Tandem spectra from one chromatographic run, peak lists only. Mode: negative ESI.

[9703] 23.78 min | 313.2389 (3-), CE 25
> 33 % at m/z 75.0066	97.4795	114.9346	244.8954	248.9727	255.2319	313.2370.
8–33 % at m/z 79.2195	223.1354	234.2068	552.0006	777.3448	809.5186	905.8274.

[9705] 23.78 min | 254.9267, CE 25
> 33 % at m/z 186.9398.
8–33 % at m/z 78.9571.

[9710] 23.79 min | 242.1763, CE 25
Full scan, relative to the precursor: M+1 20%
> 33 % at m/z 174.9553	242.1755.
8–33 % at m/z 102.0303	146.9605.

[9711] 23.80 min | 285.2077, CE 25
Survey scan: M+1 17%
> 33 % at m/z 285.2070.
8–33 % at m/z 213.9402.

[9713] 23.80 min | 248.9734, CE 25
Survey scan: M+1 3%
> 33 % at m/z 248.9732.
≤ 8 % at m/z 112.9843.

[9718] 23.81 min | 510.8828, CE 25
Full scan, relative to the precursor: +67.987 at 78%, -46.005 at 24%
> 33 % at m/z 88.8616	102.9549	157.9471	168.1448	204.2482	439.0791	479.1332	504.7962.
8–33 % at m/z 173.0106.

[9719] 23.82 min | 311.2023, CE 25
> 33 % at m/z 174.9553	311.1977.
8–33 % at m/z 146.9603.
≤ 8 % at m/z 282.8856	283.7672.

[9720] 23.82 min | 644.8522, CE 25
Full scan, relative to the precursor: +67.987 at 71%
> 33 % at m/z 304.9150	581.3931	581.4895.
8–33 % at m/z 470.5340	539.9755	552.1807.

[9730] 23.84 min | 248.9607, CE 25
> 33 % at m/z 112.9844.

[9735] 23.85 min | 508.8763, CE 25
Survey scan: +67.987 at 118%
> 33 % at m/z 97.4768	174.9549	304.9131.
8–33 % at m/z 98.3781	137.6786.

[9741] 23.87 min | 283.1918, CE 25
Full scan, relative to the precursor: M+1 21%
> 33 % at m/z 283.1918.
8–33 % at m/z 104.8557.

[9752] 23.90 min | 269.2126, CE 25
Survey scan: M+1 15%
> 33 % at m/z 269.2124.
8–33 % at m/z 260.0153	264.9690.
≤ 8 % at m/z 94.0239.

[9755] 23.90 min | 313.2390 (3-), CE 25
> 33 % at m/z 75.0067	248.9725	313.2383	581.3462	581.4503.
8–33 % at m/z 82.2953	114.9353	176.9085	188.5731	244.8959	267.7566	324.7359	397.7609	581.1826.

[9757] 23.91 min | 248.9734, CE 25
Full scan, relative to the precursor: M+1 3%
> 33 % at m/z 248.9732.
≤ 8 % at m/z 112.9844.

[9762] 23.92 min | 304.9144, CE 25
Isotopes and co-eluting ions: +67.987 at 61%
> 33 % at m/z 174.9553.
8–33 % at m/z 146.9599	229.2614.
≤ 8 % at m/z 90.0521	207.1014.

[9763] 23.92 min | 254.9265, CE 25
> 33 % at m/z 186.9399.
8–33 % at m/z 78.9572.

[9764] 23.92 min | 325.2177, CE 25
> 33 % at m/z 325.2175.
8–33 % at m/z 177.0289	178.8879	202.2017	243.7780	309.1906.

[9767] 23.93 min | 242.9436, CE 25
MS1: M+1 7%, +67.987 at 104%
> 33 % at m/z 146.9603	174.9554.
≤ 8 % at m/z 225.1499.

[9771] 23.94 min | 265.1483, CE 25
> 33 % at m/z 265.1486.
8–33 % at m/z 123.9043	214.9590	218.2566	220.1384.

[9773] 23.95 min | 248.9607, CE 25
> 33 % at m/z 112.9844.

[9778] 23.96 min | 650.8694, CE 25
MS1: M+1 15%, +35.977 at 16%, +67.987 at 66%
> 33 % at m/z 174.9560	242.9438.
8–33 % at m/z 90.0854	310.9313.

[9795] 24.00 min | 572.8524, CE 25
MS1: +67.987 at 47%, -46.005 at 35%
> 33 % at m/z 179.0658	219.0227	221.1889	411.7988	418.7447	425.4944.

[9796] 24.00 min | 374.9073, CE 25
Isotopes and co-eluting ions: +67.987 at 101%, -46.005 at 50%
> 33 % at m/z 97.4790	102.9551.
8–33 % at m/z 80.1387	106.6735	130.8172	152.4453	172.9475	216.8327	348.5022.

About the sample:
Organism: Homo sapiens
Mass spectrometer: Thermo Q Exactive Orbitrap
Sample: blank or medium control
Genotype: control shRNA (shNC)
Material: renal cancer cells
Extract: methanol-chloroform lipid extraction
Method: negative ion mode
Medium: DMEM with 10% fetal bovine serum
Strain: RCC4
Title: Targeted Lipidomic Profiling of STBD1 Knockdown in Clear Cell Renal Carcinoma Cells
